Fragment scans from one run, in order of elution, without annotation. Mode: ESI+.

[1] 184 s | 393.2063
130.9982|13
142.9850|13
145.0582|13
149.0218|14
174.9774|13
198.9987|24
215.1103|17
219.9949|15
235.9825|17
248.9729|16
251.9335|15
254.1211|15
270.9689|13
276.9870|13
307.9863|21
309.1590|13
310.9844|15
313.0762|17
318.9918|17
329.1739|15
329.1992|17
393.2067|100

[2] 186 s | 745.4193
124.0384|12
231.0883|12
243.1382|15
333.0271|12
339.9782|12
382.2164|15
399.2309|20
459.8756|13
481.8735|15
510.4239|18
516.3628|12
550.8710|12
568.8735|12
570.5124|12
599.3505|12
608.0219|14
617.3560|17
622.0221|24
623.0023|12
648.5590|13
727.6398|14
745.4167|100

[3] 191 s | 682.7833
183.1487|14
185.0915|14
214.0885|13
234.9166|9
243.1110|9
243.9331|9
309.9603|9
326.1622|13
454.2122|11
485.6728|9
499.3779|11
557.3358|11
622.0247|100
623.0232|11
628.8874|13
646.6744|10
653.6063|9
657.8975|10
675.9011|9
677.2522|12
677.5527|10
678.4077|10

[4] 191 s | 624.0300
331.9537|2
393.9694|3
455.9851|3
475.9929|4
477.9899|5
540.0045|13
558.0165|5
622.0289|100
624.0325|3

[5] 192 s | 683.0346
129.0977|9
131.0011|11
145.0940|8
185.0912|12
189.1018|8
213.0874|24
289.9808|8
321.1671|8
327.1303|8
341.1054|8
345.2014|8
354.1592|7
440.2058|8
443.9258|8
477.7664|7
485.1848|12
557.6740|8
622.0301|100
623.0288|12
639.2609|8
669.2221|8
669.5774|8

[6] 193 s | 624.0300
393.9710|3
413.9744|3
415.9705|2
455.9842|2
475.9945|3
477.9861|7
540.0057|14
541.0070|3
558.0147|4
622.0286|100
624.0314|3

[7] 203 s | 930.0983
159.1105|34
185.0947|67
188.1068|21
205.1187|100
213.0863|62
216.0955|21
326.1708|47
343.1985|22
346.1303|27
356.1371|25
454.2248|23
568.2588|21
726.3396|20
742.8359|24
818.3812|22
825.4045|38
835.3929|20
843.8895|24
861.6976|27
862.0629|30
879.8947|22
930.0913|30

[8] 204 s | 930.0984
118.0861|27
159.1124|34
185.0931|43
187.1041|19
196.0598|25
205.1162|100
206.1227|36
213.0853|59
283.1694|18
326.1699|46
328.1997|17
416.1821|24
454.2262|25
588.2413|19
694.8170|22
726.3367|20
737.3190|23
825.4158|18
829.0380|47
843.8938|20
891.0613|17
930.0949|42

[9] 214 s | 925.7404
159.1117|28
187.1047|23
205.1178|100
213.0875|37
231.0619|16
244.0936|21
284.1311|24
304.1854|23
326.1732|18
381.1377|22
399.1484|18
400.1493|20
454.2296|21
514.1783|38
528.1877|16
531.2029|23
642.2423|54
713.2628|22
800.9954|16
815.8771|17
824.6821|16
879.8739|34

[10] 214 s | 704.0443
101.0689|25
118.0855|41
159.1132|53
171.0723|36
183.1481|38
185.0929|100
187.1069|24
188.1048|25
195.0794|22
196.0595|46
205.1179|78
206.1212|25
213.0862|92
226.0838|26
231.1585|20
244.0901|21
284.1254|20
291.1333|23
454.2344|22
476.6515|21
644.0067|37
674.2826|20

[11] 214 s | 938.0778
159.1104|33
173.1268|24
187.1060|32
205.1185|23
213.0853|64
219.1335|100
231.0947|22
284.1271|24
326.1694|18
454.2220|20
463.2291|19
528.1913|38
545.2162|23
656.2487|22
727.2781|20
798.3647|23
820.3760|20
826.3650|28
884.3771|78
884.8839|31
885.3907|19
938.0871|23

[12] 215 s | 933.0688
101.0711|11
159.1127|13
185.0923|16
187.1071|21
196.0553|11
205.1176|100
213.0855|29
244.0917|17
284.1233|18
304.1866|15
326.1704|20
413.1681|18
454.2300|19
528.1957|23
545.2112|13
656.2455|19
728.2956|12
829.3611|20
829.6895|15
879.8932|25
880.4003|24
880.8912|10

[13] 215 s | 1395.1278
205.1206|17
213.0880|16
326.1739|32
414.1969|17
454.2252|19
480.2450|25
504.2777|18
656.2571|23
747.3572|17
784.3170|16
895.3712|18
913.3773|19
1030.4648|65
1031.4547|36
1243.5222|17
1285.0531|32
1292.5479|30
1293.0485|28
1294.0658|18
1336.5488|17
1337.1040|21
1395.1201|100

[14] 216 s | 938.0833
132.1008|39
173.1275|32
185.0923|16
187.0687|17
187.1075|27
196.0632|21
205.1186|41
213.0858|30
219.1339|100
284.1224|30
318.2036|18
326.1696|23
413.1641|18
454.2274|24
528.1899|35
656.2471|21
727.2842|25
820.8541|17
826.3508|18
884.3822|27
884.8959|30
938.0784|20

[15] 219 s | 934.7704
132.1002|17
159.1115|17
183.1482|15
185.0921|37
187.1066|23
205.1181|16
213.0891|49
219.1336|100
220.1380|24
245.0779|17
326.1692|24
339.2059|22
343.2007|21
373.1320|17
413.1596|24
444.1559|15
454.2315|24
568.2650|17
669.3226|18
726.3373|17
727.2784|29
829.7092|17

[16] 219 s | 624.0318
331.9525|2
393.9705|4
413.9765|3
415.9713|2
455.9859|3
475.9965|4
477.9883|5
540.0060|14
541.0098|2
558.0164|4
622.0291|100
624.0331|3

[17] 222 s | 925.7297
102.0543|25
187.1076|26
198.0829|16
205.1176|100
206.1197|26
213.0825|34
242.1555|22
245.0713|20
284.1232|19
326.1666|18
413.1683|24
454.2323|26
528.1862|25
545.2214|21
656.2474|21
669.3117|18
670.7812|18
735.2936|23
736.2996|18
826.3603|28
864.3667|24
913.3848|26

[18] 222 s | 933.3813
102.0540|25
159.1107|47
185.0928|36
187.1044|25
196.0552|26
205.1162|100
206.1214|25
213.0845|79
219.1319|57
220.1324|26
304.1862|19
308.1593|25
326.1702|34
436.2179|20
454.2304|26
670.7916|19
701.2765|20
714.3122|19
784.3235|20
800.3132|22
829.3817|20
933.3936|37

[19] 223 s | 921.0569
118.0840|21
159.1095|38
205.1163|100
213.0845|39
227.0706|22
231.1000|26
244.0921|29
281.1443|22
339.2117|29
387.1532|27
399.1477|25
541.1812|27
572.2345|23
638.2554|22
656.7753|24
669.3089|25
670.3234|21
670.7795|26
726.7757|23
799.8350|23
830.6853|25
895.3806|29

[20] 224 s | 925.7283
118.0859|14
129.0993|13
159.1129|26
185.0906|10
187.1078|13
205.1177|100
213.0871|30
245.0833|10
315.1354|11
324.1143|10
326.1745|22
373.1346|22
413.1688|16
454.2311|26
457.1969|12
528.1852|15
545.2197|12
656.2575|18
671.2781|13
727.2884|10
735.8016|12
826.3593|14

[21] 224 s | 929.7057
118.0845|25
143.1154|20
159.1123|22
185.0920|44
205.1181|100
206.1228|24
213.0859|93
242.1504|17
284.1228|28
298.1020|21
304.1886|40
308.1570|22
326.1711|64
339.1981|28
344.1976|21
414.1704|17
444.1818|17
454.2251|36
568.2699|22
735.2968|18
918.3337|22
929.7040|36

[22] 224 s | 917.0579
101.0720|26
159.1145|31
187.1048|31
205.1180|100
206.1207|39
216.1001|34
240.0991|32
241.0764|29
244.0879|38
304.1893|30
315.1316|31
326.1695|29
327.1268|34
373.1252|26
613.2171|26
630.2291|49
669.3081|33
670.7838|32
680.7760|26
735.2948|28
908.8646|33
914.3917|33

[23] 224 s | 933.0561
118.0882|18
147.0772|19
160.1174|17
185.0956|41
187.0674|20
187.1100|27
196.0666|44
198.0848|19
205.1169|95
213.0855|100
216.0986|26
219.1352|18
280.1660|18
304.1865|35
316.1156|20
326.1703|34
510.2061|19
815.8660|19
929.3441|45
930.0500|20
930.3915|20
930.7214|20

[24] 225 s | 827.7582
102.0549|11
120.0817|7
129.1016|100
130.1052|9
183.1486|12
187.0706|11
213.0853|26
216.1356|9
226.1183|26
230.1140|7
240.1324|33
244.1284|25
274.1062|8
313.1860|14
344.1274|10
355.1623|7
543.2777|9
544.2040|9
656.3635|8
778.3745|8
787.3469|12
822.3915|8

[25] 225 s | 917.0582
147.0732|20
159.1115|31
185.0909|20
198.0844|19
205.1187|100
206.1199|26
213.0887|15
216.1047|17
241.0738|15
258.1094|25
304.1843|17
326.1695|25
373.1292|17
399.1486|16
454.2307|34
484.1727|16
549.7691|15
644.0244|19
735.3102|15
800.3345|22
908.3932|17
914.4121|22

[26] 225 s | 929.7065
101.0686|26
159.1110|36
185.0904|70
186.0952|22
187.1074|25
196.0623|28
205.1165|100
206.1208|35
213.0862|95
226.0796|34
244.0884|28
245.0852|23
258.1056|32
259.0864|26
304.1798|30
326.1671|43
453.2501|24
503.2743|23
526.2810|26
528.1812|23
669.3099|29
765.5120|23

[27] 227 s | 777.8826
129.1036|19
133.0611|30
143.1172|36
157.0844|18
159.0751|13
171.1123|27
187.0717|27
187.1106|15
215.1007|20
217.0789|24
227.0651|74
228.0691|16
244.0944|14
245.0751|39
258.1082|20
262.1019|14
286.1032|16
288.1190|27
304.1141|16
316.1133|100
387.1537|46
486.2215|18

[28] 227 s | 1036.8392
107.9648|16
129.1015|25
143.1154|24
147.0884|16
227.0686|26
242.1490|16
316.1127|86
317.1120|15
387.1491|100
388.1577|25
413.2623|23
488.3039|18
622.0179|25
730.3535|15
771.6863|15
830.0660|17
849.4556|16
857.1062|19
863.4398|16
960.8950|16
992.7875|16
1036.8324|27

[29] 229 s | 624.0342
129.1015|5
331.9536|2
393.9700|4
413.9768|3
415.9736|2
455.9864|3
475.9912|3
477.9904|6
540.0061|13
558.0129|5
622.0287|100
624.0338|3

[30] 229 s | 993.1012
129.0995|100
183.1464|20
198.1252|17
213.0868|34
217.0793|21
226.1178|17
244.1287|32
258.1443|17
325.1803|19
470.2103|16
619.3090|16
649.8419|19
664.1611|18
698.3177|16
718.3392|23
798.8625|17
831.3809|19
831.4215|29
872.6986|16
881.5400|20
900.2458|22
990.3112|16

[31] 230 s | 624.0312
129.1022|3
393.9700|4
455.9871|3
475.9913|4
477.9888|4
540.0048|12
541.0117|2
558.0157|5
622.0286|100
624.0306|4

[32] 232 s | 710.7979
102.0532|8
106.0482|18
129.1012|100
132.0993|15
183.1493|14
185.0907|19
187.0730|12
213.0872|22
215.1382|7
216.1369|10
217.0811|13
219.1334|14
226.1182|23
240.0942|13
240.1337|24
244.1304|16
258.1443|7
313.1828|13
344.1253|10
355.1601|7
585.2537|8
656.3525|8

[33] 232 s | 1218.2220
199.1111|27
213.0881|47
227.1000|54
228.1154|18
326.1707|20
327.1787|30
407.1656|19
454.2385|33
458.1873|19
476.1946|100
477.2014|26
478.1929|19
648.2346|35
806.2084|18
825.4048|21
882.3439|40
946.2001|18
1063.7410|18
1068.4473|20
1069.4529|20
1193.3467|19
1218.2284|59

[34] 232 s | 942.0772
129.0997|25
132.1037|27
183.1462|28
185.0889|31
213.0855|81
219.1356|100
220.1383|34
240.1340|24
242.1571|25
259.0941|25
308.1526|31
316.1083|28
326.1652|30
340.2166|25
341.1815|31
389.2313|23
568.2699|25
669.3430|30
812.6566|27
836.6988|26
848.3300|27
942.0737|36

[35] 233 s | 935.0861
129.1017|14
132.1026|29
159.1108|15
169.0937|12
185.0903|16
187.0630|13
187.1066|24
213.0851|17
219.1327|100
220.1320|17
227.0657|13
244.0926|16
284.1210|13
316.1148|18
326.1672|21
373.1234|13
413.1625|18
528.1980|18
656.2570|16
727.2803|15
824.3589|14
880.3977|16

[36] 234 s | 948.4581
159.0747|8
187.0668|16
213.0875|10
219.1326|11
227.0658|23
228.0708|11
245.0766|22
246.0802|7
258.1042|13
288.1173|25
289.1263|9
299.1005|7
301.1500|18
316.1127|100
317.1136|11
341.1460|9
369.1401|7
387.1511|50
388.1503|17
486.2155|9
492.1913|7
887.0259|9

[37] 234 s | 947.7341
129.1014|13
133.0576|10
187.0706|11
213.0843|11
227.0644|30
228.0683|7
240.1351|9
245.0759|31
258.1093|8
288.1166|15
289.1278|11
301.1513|15
316.1126|100
317.1160|24
357.1732|10
387.1519|62
388.1534|16
472.2115|11
486.2175|12
502.1783|10
701.3215|8
944.4243|10

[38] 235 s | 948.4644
143.1228|12
169.0911|9
185.0927|13
215.1004|14
217.0793|11
219.1368|10
227.0655|46
245.0759|30
284.1294|20
288.1187|47
298.1053|18
301.1525|14
302.1537|12
316.1143|100
317.1173|19
373.1375|9
387.1497|95
388.1510|17
486.2150|14
520.1855|11
824.1079|10
948.4504|20

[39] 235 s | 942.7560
146.1183|59
173.1281|47
219.1325|49
233.1482|100
234.1500|36
284.1263|33
288.1208|33
316.1096|30
413.1702|33
454.2251|28
528.1923|27
529.1979|33
656.2519|31
669.3112|29
727.3060|34
821.3822|35
833.3665|27
865.0840|26
876.3871|28
884.8869|59
885.3802|30
942.7532|27

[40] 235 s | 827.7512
106.0474|11
129.1019|100
130.1026|12
141.0979|10
159.0788|10
183.1502|17
184.1086|12
187.0677|11
213.0868|11
215.1371|11
226.1187|34
230.1189|11
240.1341|21
244.1298|21
344.1260|19
386.1993|11
442.2242|10
473.2228|12
491.1987|10
496.2499|10
544.1921|12
827.7549|11

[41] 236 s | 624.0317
129.1014|2
331.9506|2
393.9704|3
455.9875|3
475.9917|3
477.9883|5
540.0058|13
541.0084|2
558.0157|4
622.0287|100
624.0292|3

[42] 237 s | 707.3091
106.0488|22
129.1019|100
185.0935|23
195.1142|17
198.1185|14
208.1092|15
209.0943|10
213.0856|23
216.1302|22
217.0811|17
226.1192|34
240.1315|26
244.1293|18
258.1015|12
258.1460|18
318.1152|11
344.1298|11
470.2179|16
544.2098|14
585.2510|13
649.8233|11
656.3624|14

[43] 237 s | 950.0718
133.0645|11
141.1064|12
187.0746|11
187.1100|11
227.0650|52
242.1599|12
245.0772|33
258.1085|15
288.1163|29
301.1492|22
316.1133|100
317.1139|27
341.1451|15
387.1490|67
388.1547|15
405.1519|11
486.2291|24
700.3359|11
839.4479|10
947.9724|13
948.2085|14
948.4615|17

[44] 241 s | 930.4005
132.1008|43
159.1113|23
187.1082|29
213.0854|45
216.0942|31
219.1338|100
220.1346|24
231.0967|25
245.0700|20
258.1059|20
284.1213|23
326.1696|20
454.2350|29
528.1985|35
656.2480|21
657.2629|23
679.7930|21
727.2831|25
808.8181|20
826.3588|22
855.3593|27
913.3806|28

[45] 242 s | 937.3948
132.1004|23
185.0899|27
187.1083|13
203.1075|14
213.0844|45
219.1344|100
220.1338|13
258.1072|13
308.1641|14
326.1747|17
339.1988|14
454.2275|36
568.2793|12
656.1786|15
712.2513|12
862.3171|15
876.3769|12
890.3307|14
934.0303|24
934.7352|18
935.0284|13
935.3958|13

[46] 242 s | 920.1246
129.0985|26
130.0500|37
185.0937|41
187.0702|20
187.1095|25
196.0589|21
213.0847|100
219.1343|51
231.0989|22
244.0872|25
245.0764|31
259.0897|23
326.1704|28
327.1329|20
369.1396|22
454.2370|37
457.1624|19
476.2029|31
502.1768|22
568.2531|22
816.3457|20
820.3509|19

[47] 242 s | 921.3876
132.1013|23
147.0801|23
159.1109|23
185.0918|52
188.1080|25
213.0864|73
216.0952|25
219.1332|100
246.0800|22
284.1219|23
326.1679|88
377.1740|25
399.1493|22
454.2284|48
476.2038|30
498.1865|22
568.2794|24
630.2243|30
631.2347|23
693.7758|22
735.3115|23
913.3589|26

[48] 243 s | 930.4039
129.0623|19
132.1003|33
159.1120|25
185.0902|37
213.0864|30
219.1325|100
220.1374|34
258.1056|20
284.1220|18
326.1687|30
413.1632|20
454.2223|18
528.1903|30
591.2283|18
656.2582|24
679.8022|19
680.7759|18
727.2923|21
790.2400|20
826.3412|28
864.8204|19
928.3534|22

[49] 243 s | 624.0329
393.9680|4
413.9760|2
415.9730|2
455.9861|4
475.9914|3
477.9881|5
540.0052|14
541.0101|3
558.0159|5
622.0285|100
624.0309|4

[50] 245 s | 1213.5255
171.0742|21
177.0852|33
186.0899|33
199.1080|27
213.0897|29
227.1016|24
234.1031|22
243.1057|24
284.1266|25
308.1517|26
326.1701|42
355.1624|41
442.1954|32
454.2250|28
460.2004|100
476.1988|26
477.2198|22
632.2511|28
826.3552|23
866.3485|30
867.3611|45
1052.4442|23

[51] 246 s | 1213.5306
120.0768|26
199.1090|15
284.1242|28
326.1681|21
355.1595|19
454.2268|16
460.2035|100
461.2054|17
476.1996|15
527.1953|17
557.2289|16
607.2420|20
633.2346|17
636.2812|15
669.3179|18
866.3488|23
867.3503|22
880.3896|16
928.4012|15
1052.4611|26
1143.4813|17
1211.5013|15

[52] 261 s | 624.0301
393.9694|3
455.9857|3
475.9955|3
477.9904|6
540.0057|12
558.0153|3
622.0292|100
624.0303|4

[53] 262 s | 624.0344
351.9565|2
393.9698|3
413.9776|2
415.9732|3
455.9871|3
475.9926|5
477.9890|6
540.0050|13
541.0098|2
558.0163|4
622.0286|100
624.0316|3

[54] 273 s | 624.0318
331.9545|2
393.9723|3
415.9719|3
455.9864|3
475.9915|3
477.9886|5
540.0056|13
558.0162|4
622.0287|100
624.0332|3

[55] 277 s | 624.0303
393.9704|4
413.9773|3
415.9721|2
455.9889|4
475.9940|4
477.9895|6
540.0055|14
541.0109|2
558.0134|4
622.0289|100
624.0356|3

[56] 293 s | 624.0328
331.9537|2
393.9711|3
413.9760|2
415.9709|2
455.9862|2
475.9940|3
477.9898|4
540.0049|13
558.0148|5
622.0294|100
624.0285|4

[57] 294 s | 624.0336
351.9621|2
393.9716|3
413.9769|3
415.9712|2
455.9868|3
475.9941|4
477.9887|5
540.0052|12
558.0170|5
622.0291|100
624.0353|4

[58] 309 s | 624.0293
393.9710|2
415.9739|2
455.9887|3
475.9970|2
477.9886|5
540.0055|14
558.0133|4
622.0288|100
624.0305|4

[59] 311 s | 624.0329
331.9577|2
393.9690|4
413.9711|2
415.9719|2
455.9874|3
475.9936|4
477.9888|4
540.0043|12
541.0112|2
558.0132|4
622.0293|100
624.0349|2

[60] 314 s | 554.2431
253.9276|14
312.8720|13
317.9866|15
341.9629|16
366.9587|14
373.4186|16
376.2661|16
376.6947|16
376.9111|14
378.0092|15
403.9550|14
409.3449|15
439.6676|15
444.8533|18
456.2124|14
479.2034|14
489.3730|14
514.1265|14
534.2176|18
536.2405|17
552.2316|41
554.2410|100

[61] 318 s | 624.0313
393.9694|3
413.9778|2
415.9725|2
455.9875|4
475.9935|2
477.9881|6
540.0061|14
558.0143|4
622.0294|100

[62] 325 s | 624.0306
393.9711|4
413.9756|2
455.9886|3
475.9916|4
477.9903|6
540.0054|16
558.0151|4
622.0286|100
624.0311|4

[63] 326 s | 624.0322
393.9678|3
413.9761|2
415.9706|2
455.9846|2
475.9915|3
477.9890|5
540.0059|15
541.0052|2
558.0142|5
622.0286|100
624.0349|2

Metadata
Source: Mus musculus
Instrument: maXis
Preparation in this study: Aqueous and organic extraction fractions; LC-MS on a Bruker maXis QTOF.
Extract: aqueous
Project: Mouse dataset
Keywords: Mouse
